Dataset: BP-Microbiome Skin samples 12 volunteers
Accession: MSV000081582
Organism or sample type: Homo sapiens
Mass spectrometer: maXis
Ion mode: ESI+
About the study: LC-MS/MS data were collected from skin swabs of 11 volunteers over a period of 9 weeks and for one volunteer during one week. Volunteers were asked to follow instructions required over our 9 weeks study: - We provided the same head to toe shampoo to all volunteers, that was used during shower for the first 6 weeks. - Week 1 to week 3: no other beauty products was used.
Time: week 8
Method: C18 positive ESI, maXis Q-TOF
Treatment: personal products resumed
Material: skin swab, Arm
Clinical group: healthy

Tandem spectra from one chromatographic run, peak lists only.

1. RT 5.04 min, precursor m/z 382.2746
strong (>30%): 380.2137 373.1954 366.2524 365.2587 365.2046 346.2086 342.9318 337.1691 333.6775 329.1754 319.1895 313.1837 311.1852 285.0603 263.1256 219.1331 206.1049 179.1004 178.1284 172.1421 171.1373 140.0704 111.0430
medium (5-30%): 353.1638 347.2562 329.2584 229.9426 207.1364

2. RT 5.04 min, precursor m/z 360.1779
strong (>30%): 358.2177 318.9302 263.2417 199.0990 182.0527 163.0718 153.0881 139.1098 121.0349 85.0629
medium (5-30%): 358.3193 341.2391 332.2193 325.2307 319.1433 291.1942 258.9694 255.2686 255.2432 216.1447 175.0824 169.1234
weak (<5%): 237.9758 182.9254 78.9662

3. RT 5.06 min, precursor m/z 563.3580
strong (>30%): 561.3509 547.3650 545.3669 515.2337 475.2621 450.3065 445.2543 431.2714 430.0090 411.2796 403.2120 387.2268 387.1055 378.8774 373.2259 350.2036 346.2121 339.1339 319.1253 309.1019 241.1511 227.1205 221.0943 215.0762 206.1533 204.1544 167.1051 109.0701

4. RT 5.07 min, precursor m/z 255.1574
strong (>30%): 227.1301 184.0724 163.0745 135.1129 128.9527 117.0891 97.0627 85.0995
medium (5-30%): 255.1539 250.9323 244.0863 239.1368 239.1297 228.1252 227.2493 192.1011 186.0764 181.1202 163.1147 115.0737 107.0839

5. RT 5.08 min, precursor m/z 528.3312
strong (>30%): 453.7635 450.3146 415.2762 406.7763 355.2194 349.2516 346.8151 325.1149 286.1485 285.6981 277.1443 265.1834 219.1740 213.1126 203.1047 190.7890 189.1642 188.9155 173.0417 163.0602 153.0854 146.0499 145.0477 133.1261 116.0781 97.0627 93.1122 85.0262

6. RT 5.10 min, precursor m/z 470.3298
strong (>30%): 468.1338 453.3156 453.2218 452.2658 451.3235 437.2865 437.2532 418.2917 405.3144 350.8883 349.2332 339.1025 325.1623 319.1430 305.1199 303.2234 187.0920 171.1368 163.0694 161.0928 149.1340 139.1096 111.0827 107.0510
medium (5-30%): 255.0683 227.1295 170.0993 111.0387

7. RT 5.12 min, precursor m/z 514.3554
strong (>30%): 514.3578 459.2832 171.1368
medium (5-30%): 512.3250 502.4759 498.2470 497.3337 484.1488 481.3009 477.2578 476.3158 470.3301 457.1833 453.2896 407.2137 375.2141 353.1861 342.8543 321.0958 319.1857 260.1607 259.1677 249.1250 234.1213 230.2500 217.1247 174.1235 172.1398

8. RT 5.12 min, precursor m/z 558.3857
strong (>30%): 558.3862 544.3090 543.3514 505.3587 497.3334 375.2603 369.8272 361.1923 323.2260 321.2347 287.1988 247.1334 232.2483 230.2470 206.1164 201.1378 171.1373 163.1126 145.0811 143.1039 136.0853
medium (5-30%): 335.2224 232.9456 227.1715 189.1206 161.1333 149.0977 125.0950

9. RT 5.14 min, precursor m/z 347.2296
strong (>30%): 347.2320 287.1980
medium (5-30%): 345.1440 330.2907 330.2546 328.3282 313.2188 295.2764 295.2217 288.1936 287.0797 269.1119 266.1881 249.1815 245.0596 233.0700 230.2471 211.7539 208.1562 203.1247 201.0419 186.1145 183.1432 157.1185 155.1413 153.1298 124.0806 119.0875

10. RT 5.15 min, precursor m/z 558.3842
strong (>30%): 558.3902 524.2981 509.1735 446.1021 415.2117 406.9010 403.2001 361.1995 345.2253 319.1609 287.1584 284.1614 227.1206 217.1277 215.1608 215.1345 198.1436 194.2453 191.1079 172.1434 171.1374 161.1358 146.8705 145.0978 142.9436 142.0963
medium (5-30%): 180.1131 133.0803

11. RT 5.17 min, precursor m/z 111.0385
strong (>30%): 99.5296 99.5007 98.5097 97.0315 90.5237
medium (5-30%): 80.6426

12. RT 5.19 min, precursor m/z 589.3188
strong (>30%): 589.3130 571.3086 569.3769 565.1630 561.1059 557.3310 555.3991 498.2520 497.2230 463.8259 433.2226 382.9594 362.2021 354.8921 349.2411 338.6748 317.0161 301.1365 277.2175 276.1858 269.0665 245.1486 230.1477 228.1255 227.1316 213.1132 212.1245 125.0976

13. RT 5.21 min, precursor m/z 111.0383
strong (>30%): 102.0350 96.0080 92.9416 82.9276

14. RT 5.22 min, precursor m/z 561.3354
strong (>30%): 559.1248 547.4302 545.3903 527.3427 484.7219 421.2693 417.2437 407.2660 389.1971 370.2020 365.2767 351.2461 313.1696 295.2149 286.2194 279.2035 275.1228 261.1011 249.1408 247.1210 229.1624 227.1266 213.9640 189.1097 185.1395 161.0626 139.0746 102.0651

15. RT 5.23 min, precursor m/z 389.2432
strong (>30%): 389.2479 387.1694 374.2522 355.2140 344.9188 333.2309 331.2271 316.1529 313.2118 284.9998 279.1969 259.1709 243.1774 231.9757 191.0694 190.1198 174.0291 162.0354 161.1106 160.0878 159.0958 153.1323 139.0488 129.0566 123.1148 121.0370 106.0702 101.0574

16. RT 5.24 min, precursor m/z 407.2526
strong (>30%): 407.2530 405.2864 405.0863 391.2468 389.2357 388.7225 387.2346 366.1585 341.2402 329.2149 292.1895 265.1415 255.0461 245.1311 245.0160 239.1425 233.1185 231.1286 226.0732 217.1306 187.1029 182.0820 171.0366 154.1006 139.0514 126.0905 122.0407 121.0407

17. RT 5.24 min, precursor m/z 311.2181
strong (>30%): 311.2209 309.2452 309.2048 294.2865 291.1336 289.1494 289.1223 275.2579 274.0982 266.2432 249.2286 235.0865 231.1649 219.1683 197.1067 195.1468 179.0661 177.1294 153.0929 151.0410 137.1285 125.0931 101.0593
medium (5-30%): 277.2206 251.1561 237.2586 106.0824 99.0806

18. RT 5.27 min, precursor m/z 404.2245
strong (>30%): 387.1870 384.8600 384.7391 343.1821 332.1270 331.1299 319.0971 291.1711 275.0746 264.9960 251.1972 179.1034 178.1178 175.0061
medium (5-30%): 398.7379 389.2297 388.2486 388.1977 361.1056 345.2216 311.1956 305.2416 290.8523 287.1585 249.0436 231.0200 225.0462 217.1043

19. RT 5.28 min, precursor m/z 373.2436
strong (>30%): 358.2177 316.2731 314.2147 313.2122 271.1901 219.9962 179.0742 169.1622 147.0633
medium (5-30%): 357.2251 356.2376 329.2043 316.3580 315.1675 312.3751 309.8225 272.1010 241.1172 239.0903 238.9736 229.1414 216.9081 161.1157 151.0704 149.1293 135.1131 80.9428

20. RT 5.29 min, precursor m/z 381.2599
strong (>30%): 381.2651 379.1601 363.9785 361.1623 348.2534 343.1785 337.0851 327.2307 266.1591 260.1480 259.1540 229.9064 217.1512 191.1024 175.1534 165.0940 155.1091 141.0674 140.0704 123.0796 115.1079 86.0559
medium (5-30%): 379.2491 363.2469 291.9655 249.1409 166.0994 151.1046

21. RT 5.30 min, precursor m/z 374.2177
strong (>30%): 341.2258 323.2600 320.1883 269.2699 179.0703 173.1148 169.1260 161.1186 121.0327 103.0734
medium (5-30%): 357.1856 295.2048 291.1983 277.2066 273.2401 268.2583 254.2469 254.1930 253.2652 241.1859 219.1564 217.0370 188.1351 179.0955 157.0837 147.0826 119.0073 103.0314

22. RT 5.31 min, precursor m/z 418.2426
strong (>30%): 418.2456 401.2298 399.2502 393.1920 381.2572 335.2372 321.2599 287.1216 283.1103 281.2069 280.1645 275.1494 265.0931 247.1430 222.9250 207.1365 205.1699 199.1720 189.0879 179.0679 166.1327 147.0986 125.0948 111.0828 110.0961
medium (5-30%): 400.2240 365.2617 90.9800

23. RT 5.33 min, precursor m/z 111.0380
strong (>30%): 111.0388 99.0121 97.0295 88.0212 87.0027 79.0174
medium (5-30%): 100.0467
weak (<5%): 80.8928

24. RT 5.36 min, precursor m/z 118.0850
strong (>30%): 118.0854
medium (5-30%): 100.0208 94.9978 84.0337

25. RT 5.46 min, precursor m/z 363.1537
strong (>30%): 361.2376 361.0865 345.1956 343.1782 342.8873 327.2160 320.2129 301.1672 300.9120 274.1574 270.1858 263.2061 226.9468 201.1603 189.1260 187.0812 173.1254 165.1245 163.0568 162.1265 156.9217 149.1414 147.9807 121.1245 99.8837 95.0850 86.9488
medium (5-30%): 164.0737

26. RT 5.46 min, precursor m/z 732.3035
strong (>30%): 177.0532
medium (5-30%): 730.4540 729.4119 718.4045 685.1243 616.3875 602.2259 594.3051 557.2693 522.2379 521.2571 514.0746 421.2829 409.2420 407.2017 392.3407 389.1930 387.1954 347.2263 337.1104 335.2260 329.1608 223.1385 221.1179 191.1051 189.1670 145.0307 97.1000

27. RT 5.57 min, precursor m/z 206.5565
strong (>30%): 204.0591 197.0085 195.0456 161.0073 105.0335
medium (5-30%): 197.1600 188.9596 185.0234 179.8120 178.9999 177.9429 160.9846 113.1521 106.0314 105.0756

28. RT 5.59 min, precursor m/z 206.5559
strong (>30%): 195.0467 105.0324
medium (5-30%): 204.0573 200.0089 197.0119 188.1433 171.0992 160.9895

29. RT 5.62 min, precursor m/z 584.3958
strong (>30%): 284.1870
medium (5-30%): 581.3806 570.3781 551.3305 550.3834 549.3718 535.3029 521.7524 519.2942 429.2965 379.2415 371.2586 359.1440 341.1707 286.1790 285.1934 267.1459 257.1619 227.1215 208.9573 189.0934 183.1057 171.1018 151.0753 150.0971 149.1318 149.0601 125.0992

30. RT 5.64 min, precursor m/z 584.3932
strong (>30%): 284.1870
medium (5-30%): 582.3812 579.1570 565.2905 563.3448 407.0216 370.1257 368.9449 323.1905 315.1218 301.2055 298.1805 295.1912 285.2350 285.1846 279.0244 271.1673 237.1486 227.1357 226.1601 190.9514 189.1208 172.9426 171.0940 165.1273 165.0864 141.0958 108.0903

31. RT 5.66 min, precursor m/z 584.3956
strong (>30%): 581.3790 581.3174 547.3887 529.3450 517.1990 513.3677 409.1621 346.2642 325.2774 323.2227 307.1829 301.2090 285.1913 284.1880 277.2209 253.1862 239.1212 237.1486 231.1742 230.2442 205.1614 201.1069 159.0984 142.0940 140.0634 111.0807 101.0554 95.0832

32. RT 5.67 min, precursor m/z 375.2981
strong (>30%): 373.3031 373.1648 359.1441 341.2296 339.2524 328.1917 321.2457 311.2659 310.2497 305.1237 298.1873 295.2288 270.1796 268.2486 255.2322 249.1409 225.1120 212.1448 207.1508 173.1204 160.0099 153.8170 150.1313 149.0600 141.0981 125.0948 125.0281 115.0397

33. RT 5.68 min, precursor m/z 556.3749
strong (>30%): 553.2778 521.3849 488.3663 407.2945 377.2853 372.2055 363.2510 360.2451 343.1271 335.2083 326.1063 301.2125 282.2014 243.1636 227.1688 203.0994 191.0586 168.8729 166.0995 164.0721 163.0540 145.1028 145.0508 133.0988 129.1042 105.0674 93.0702 76.9495

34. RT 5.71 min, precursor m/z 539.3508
strong (>30%): 537.4163 537.3795 537.3377 507.3589 506.3608 505.3906 501.3167 476.1125 470.3306 401.1753 379.2416 337.1912 323.1691 267.1948 245.1408 238.9614 237.1211 227.1305 211.1674 207.0650 189.1181 182.1198 155.1043 143.1064 121.0950 119.0854 105.0694 85.0648

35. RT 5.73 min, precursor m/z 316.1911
strong (>30%): 281.2429 161.1308 149.0572
medium (5-30%): 314.1590 300.1713 299.2618 298.9052 298.2388 297.2406 279.2342 272.2781 269.2588 254.1455 253.2525 246.8680 212.2345 207.1679 197.1543 184.9475 171.0041 163.1051 150.0640 139.1074 138.0987 137.0960 133.1056 125.0925 97.0961

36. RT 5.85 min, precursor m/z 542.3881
strong (>30%): 542.3902 199.1677 165.0546
medium (5-30%): 525.3659 505.3488 489.3678 487.3030 483.2510 479.2053 429.2549 387.2463 357.1422 315.1426 233.1216 232.1059 215.1723 201.1236 180.1371 176.1386 166.0531 165.1245 163.1075 158.9603 150.0629 149.1268 146.1005 121.0285 89.0768

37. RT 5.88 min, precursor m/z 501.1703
strong (>30%): 501.1685 261.1292
medium (5-30%): 499.3044 498.3657 486.7239 468.3317 456.9622 448.3427 443.3022 441.3369 439.3149 402.2704 382.1495 381.1473 325.2448 313.2257 297.2232 261.1629 200.1748 190.1142 186.1253 175.0665 173.1150 167.1077 167.0563 163.0771 158.9678 155.1041

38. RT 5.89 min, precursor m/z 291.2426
strong (>30%): 291.2437
medium (5-30%): 278.1946 277.7008 255.2371 232.2135 231.2098 223.1772 218.1894 205.9564 181.1605 180.1318 175.1481 149.1306 147.1155 142.1058 141.1013 136.1270 135.1142 125.0902 121.0993 112.1097 107.0819 98.0957 96.0860 91.0483 89.0562 87.0564 81.0696

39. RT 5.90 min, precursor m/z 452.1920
strong (>30%): 371.2748 297.1274 209.0807 166.0601 165.0546 121.0289
medium (5-30%): 440.8232 436.1650 435.3076 420.2458 395.2324 373.1914 372.2808 331.1801 329.1609 328.2598 265.0800 225.9686 221.9228 193.1580 193.1165 173.0784 172.1408 165.1322 164.9509 135.0876 133.0895 122.0320

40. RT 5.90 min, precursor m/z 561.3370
strong (>30%): 561.3335 559.3226 558.3353 543.0436 529.3537 518.0805 445.2418 427.2680 391.2351 389.0245 388.8716 377.2656 351.2144 347.1968 345.2016 339.1833 329.1681 317.2070 291.2457 288.0485 287.1989 273.2137 232.0454 229.1203 204.1261 153.1249 107.0840 81.0662

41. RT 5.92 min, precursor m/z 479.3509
strong (>30%): 479.3466 477.3274 467.8287 444.0220 441.3117 441.2700 423.1974 409.0653 383.2587 365.1437 363.1786 308.2254 299.3142 297.3005 296.2985 291.0388 288.0587 273.1841 272.1763 261.1140 255.1542 242.1648 195.1329 191.0667 177.0607 165.0535 161.0172
medium (5-30%): 209.0808

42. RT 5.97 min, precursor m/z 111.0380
strong (>30%): 101.0095 99.0110 97.0105 88.0031

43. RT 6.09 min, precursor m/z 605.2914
strong (>30%): 605.2946
medium (5-30%): 584.3689 562.0998 559.2332 552.3205 551.2558 486.3604 485.3545 471.2578 425.3350 351.2015 331.1730 326.1635 323.1833 301.1709 295.1979 275.1922 257.1492 243.1341 241.1358 229.1384 228.1344 227.1286 219.1449 217.1439 177.1163 158.9604 109.0950

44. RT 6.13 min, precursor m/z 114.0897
strong (>30%): 114.0902
weak (<5%): 111.1604

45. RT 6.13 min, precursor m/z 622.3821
strong (>30%): 543.4278 542.4208 117.0893
medium (5-30%): 620.3776 619.3877 606.3021 604.4337 603.3766 555.3523 547.3842 542.4660 525.3972 523.0884 371.2411 361.2229 319.1932 291.2018 249.1849 248.9120 232.8882 226.0943 221.1300 177.1092 168.1039 140.0692 139.0747 133.0873 89.0581

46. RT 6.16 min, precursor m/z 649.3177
strong (>30%): 649.3228 647.3795 365.1318 133.0828
medium (5-30%): 628.3903 613.3176 591.4019 591.1119 534.8344 529.3801 529.2036 490.3234 438.1317 394.2456 359.1820 340.1583 330.2081 309.1653 307.1588 283.2812 227.1982 219.1363 213.1886 202.1685 189.0963 167.1157 163.1180 147.0080

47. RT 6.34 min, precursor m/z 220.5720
strong (>30%): 209.0667 178.9973 105.0324
medium (5-30%): 218.0692 216.0426 216.0017 215.0224 204.1065 197.0148 191.0230 175.1010 163.0698 149.0033 99.0788
weak (<5%): 175.0694

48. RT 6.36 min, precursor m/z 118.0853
strong (>30%): 118.0849
medium (5-30%): 91.0692

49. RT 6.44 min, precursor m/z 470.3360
strong (>30%): 468.8057 468.3829 468.2893 462.2005 454.9211 451.3519 435.3252 434.2867 419.4030 373.8257 364.3809 348.2573 343.2302 329.1828 296.1313 283.1763 239.0751 228.2090 214.9336 204.0950 182.1252 179.0770 177.1111 141.0934 123.0466 116.1043 109.1013 95.0851

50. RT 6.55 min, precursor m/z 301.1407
strong (>30%): 301.1439 281.2404 265.2584 263.2323 229.1025 226.8902 222.8984 220.2176 125.1282
medium (5-30%): 284.1819 282.2715 88.9494

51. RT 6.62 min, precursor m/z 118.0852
strong (>30%): 118.0858
medium (5-30%): 110.5450
